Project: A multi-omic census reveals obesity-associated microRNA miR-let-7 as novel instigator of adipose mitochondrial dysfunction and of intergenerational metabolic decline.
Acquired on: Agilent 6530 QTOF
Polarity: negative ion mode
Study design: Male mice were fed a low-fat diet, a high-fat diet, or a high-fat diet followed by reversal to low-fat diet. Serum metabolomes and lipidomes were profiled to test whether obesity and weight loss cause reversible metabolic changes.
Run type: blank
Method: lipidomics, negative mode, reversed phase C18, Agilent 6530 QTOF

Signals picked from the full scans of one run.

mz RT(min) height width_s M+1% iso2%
668.413 2.78 1.1e3 12 - -
98.939 2.78 1.0e3 14 - -
464.011 2.78 9.1e2 12 - -
433.328 2.79 1.6e3 7 - -
319.230 2.79 1.1e3 38 - -
171.131 2.79 1.0e3 7 - -
431.181 2.80 1.0e3 4 - -
238.999 2.80 9.2e2 7 - -
423.144 2.80 1.5e3 6 - -
475.211 2.81 1.2e3 26 - -
358.998 2.83 1.5e3 8 - -
234.974 2.84 1.3e3 15 - -
146.969 2.84 1.2e3 34 - -
297.240 2.84 9.6e2 7 - -
341.266 2.85 9.6e2 19 - -
417.315 2.85 1.0e3 7 - -
729.454 2.86 1.3e3 7 60 -
321.206 2.87 9.5e2 25 - -
242.174 2.89 1.6e3 5 - -
226.979 2.89 1.3e3 15 - -
253.029 2.89 1.0e3 18 - -
378.094 2.90 9.5e2 15 - -
847.540 2.90 9.3e2 8 - -
699.441 2.91 9.3e2 9 - -
335.033 2.92 1.1e3 13 - -
203.025 2.92 9.3e2 10 - -
490.280 2.94 1.5e3 28 - -
301.002 2.94 1.5e3 19 - -
255.008 2.94 1.3e3 7 - -
217.159 2.94 9.9e2 18 - -
291.010 2.95 1.6e3 4 - -
621.004 2.95 1.3e3 5 - -
541.371 2.95 1.3e3 5 - -
180.971 2.95 1.3e3 12 - -
624.388 2.95 9.5e2 10 - -
792.860 2.95 9.3e2 44 - -
349.236 2.96 1.1e3 18 - -
160.974 2.97 1.2e3 10 - -
240.974 2.97 1.1e3 12 - -
325.183 2.98 1.2e3 35 - -
302.998 2.98 9.6e2 32 - -
520.906 2.98 9.5e2 14 - -
361.233 2.99 1.2e3 9 - -
475.205 2.99 9.5e2 5 - -
255.011 2.99 1.4e3 14 - -
685.428 2.99 1.4e3 6 - -
179.057 2.99 9.5e2 6 - -
358.995 3.00 1.6e3 15 - -
155.003 3.00 1.5e3 4 - -
226.976 3.00 1.1e3 3 - -
422.137 3.01 1.3e3 4 - -
803.519 3.01 1.1e3 9 70 -
321.000 3.01 1.1e3 12 - -
171.134 3.01 1.1e3 10 - -
157.083 3.03 9.7e2 18 - -
253.034 3.03 9.5e2 2 - -
583.245 3.04 1.7e3 6 33 -
340.207 3.04 1.7e3 5 - -
441.251 3.04 1.6e3 11 - -
495.222 3.04 1.5e3 5 42 -
256.365 3.04 1.4e3 4 - -
577.228 3.04 1.3e3 5 - -
323.217 3.04 1.2e3 16 - -
659.229 3.04 1.1e3 5 - -
413.221 3.04 1.6e3 5 - -
195.079 3.04 1.5e3 9 - -
234.977 3.04 1.3e3 6 - -
381.228 3.04 1.3e3 6 - -
665.248 3.04 1.2e3 5 - -
513.370 3.04 1.0e3 3 - -
283.034 3.06 1.5e3 35 - -
735.463 3.06 1.1e3 12 - -
741.231 3.06 1.0e3 4 - -
401.132 3.07 1.2e3 37 - -
253.029 3.07 1.0e3 3 - -
221.015 3.08 1.0e3 5 - -
403.001 3.08 9.3e2 14 - -
160.971 3.09 1.1e3 11 - -
983.004 3.09 1.2e3 8 - -
440.997 3.09 1.1e3 41 - -
523.359 3.09 9.2e2 4 - -
121.033 3.10 1.1e3 3 - -
138.019 3.11 1.7e3 120 - -
217.122 3.11 1.7e3 7 - -
655.422 3.11 1.0e3 7 - -
217.163 3.11 1.0e3 4 - -
691.440 3.12 1.4e3 11 - -
635.358 3.12 9.1e2 6 - -
642.405 3.13 1.0e3 7 - -
417.221 3.13 9.0e2 13 - -
253.032 3.14 1.2e3 12 - -
335.034 3.14 1.0e3 9 - -
835.516 3.14 9.9e2 4 - -
195.084 3.15 1.5e3 5 - -
154.998 3.15 1.4e3 30 - -
444.981 3.15 1.1e3 42 - -
195.991 3.15 1.1e3 19 - -
301.003 3.15 1.0e3 22 - -
835.524 3.15 9.2e2 8 - -
203.024 3.15 9.1e2 4 - -
311.168 3.17 1.4e3 55 - -
377.092 3.17 9.1e2 11 - -
203.027 3.18 1.0e3 4 - -
423.142 3.19 1.1e3 8 - -
422.142 3.20 1.3e3 11 - -
195.990 3.20 1.1e3 3 - -
335.030 3.20 1.1e3 7 - -
283.033 3.21 1.5e3 3 - -
775.498 3.22 1.3e3 5 64 -
179.055 3.22 1.2e3 28 - -
157.121 3.23 1.6e3 169 - -
180.970 3.23 1.1e3 2 - -
195.080 3.23 1.5e3 3 - -
791.492 3.23 1.2e3 10 - -
375.176 3.23 9.6e2 7 - -
270.249 3.24 1.3e3 8 - -
159.077 3.24 1.2e3 10 - -
232.974 3.24 1.1e3 30 - -
195.991 3.26 1.1e3 18 - -
283.036 3.27 1.4e3 13 - -
655.424 3.27 1.0e3 7 - -
647.414 3.28 1.4e3 9 50 -
321.000 3.28 1.1e3 13 - -
587.001 3.28 1.1e3 32 - -
381.232 3.28 9.4e2 5 - -
422.142 3.28 1.1e3 3 - -
300.011 3.28 1.1e3 7 - -
226.980 3.28 1.0e3 5 - -
180.974 3.28 9.7e2 2 - -
597.381 3.29 1.4e3 8 - -
516.384 3.29 1.1e3 5 - -
417.226 3.29 1.0e3 8 - -
218.930 3.30 1.1e3 8 - -
223.140 3.31 1.2e3 3 - -
475.211 3.31 1.1e3 6 - -
305.214 3.33 1.7e3 3 - -
254.219 3.33 1.6e3 47 - -
340.124 3.33 1.3e3 51 - -
403.002 3.33 1.1e3 11 - -
195.995 3.33 1.0e3 6 - -
285.180 3.33 9.2e2 14 - -
280.237 3.33 9.1e2 4 - -
155.003 3.34 1.4e3 4 - -
115.037 3.34 9.9e2 14 - -
240.976 3.34 9.6e2 19 - -
335.029 3.36 1.1e3 3 - -
171.131 3.36 1.1e3 9 - -
217.120 3.37 1.7e3 12 - -
216.933 3.37 1.5e3 14 - -
157.083 3.37 1.2e3 28 - -
351.247 3.38 1.7e3 17 - -
731.471 3.38 1.6e3 5 57 -
255.009 3.38 1.1e3 4 - -
266.147 3.38 9.0e2 2 - -
280.235 3.38 1.1e3 35 - -
197.049 3.39 1.7e3 49 - -
403.121 3.39 9.7e2 22 - -
603.389 3.40 1.4e3 9 56 -
747.467 3.40 1.3e3 9 75 -
171.098 3.41 1.7e3 51 - -
146.969 3.41 1.2e3 11 - -
422.145 3.41 1.2e3 8 - -
269.088 3.41 9.2e2 5 - -
305.217 3.42 1.4e3 3 - -
333.276 3.42 1.1e3 5 - -
504.998 3.42 1.0e3 48 - -
490.279 3.42 1.0e3 15 - -
203.030 3.43 1.0e3 6 - -
98.939 3.43 9.4e2 30 - -
181.070 3.44 1.4e3 43 - -
785.007 3.44 9.3e2 5 - -
238.995 3.46 9.1e2 5 - -
218.932 3.47 1.2e3 26 - -
321.000 3.47 1.1e3 5 - -
500.173 3.47 1.1e3 25 - -
381.230 3.47 9.1e2 9 - -
253.033 3.48 1.2e3 6 - -
401.132 3.48 1.0e3 9 - -
335.034 3.48 9.9e2 6 - -
235.129 3.48 9.6e2 4 - -
209.003 3.49 1.4e3 12 - -
791.020 3.49 1.1e3 34 - -
216.933 3.51 1.4e3 3 - -
234.976 3.51 1.1e3 17 - -
283.031 3.52 1.4e3 9 - -
203.025 3.52 1.4e3 16 - -
307.262 3.52 1.5e3 8 - -
687.447 3.52 1.5e3 6 - -
283.036 3.53 1.2e3 4 - -
559.364 3.53 1.0e3 10 49 -
321.005 3.53 9.4e2 7 - -
401.129 3.54 1.1e3 5 - -
440.994 3.55 9.7e2 4 - -
475.207 3.55 9.5e2 14 - -
382.010 3.55 9.4e2 3 - -
338.232 3.55 9.3e2 10 - -
179.053 3.56 1.2e3 8 - -
226.978 3.56 1.2e3 23 - -
255.363 3.57 1.0e3 7 - -
639.403 3.57 1.5e3 5 49 -
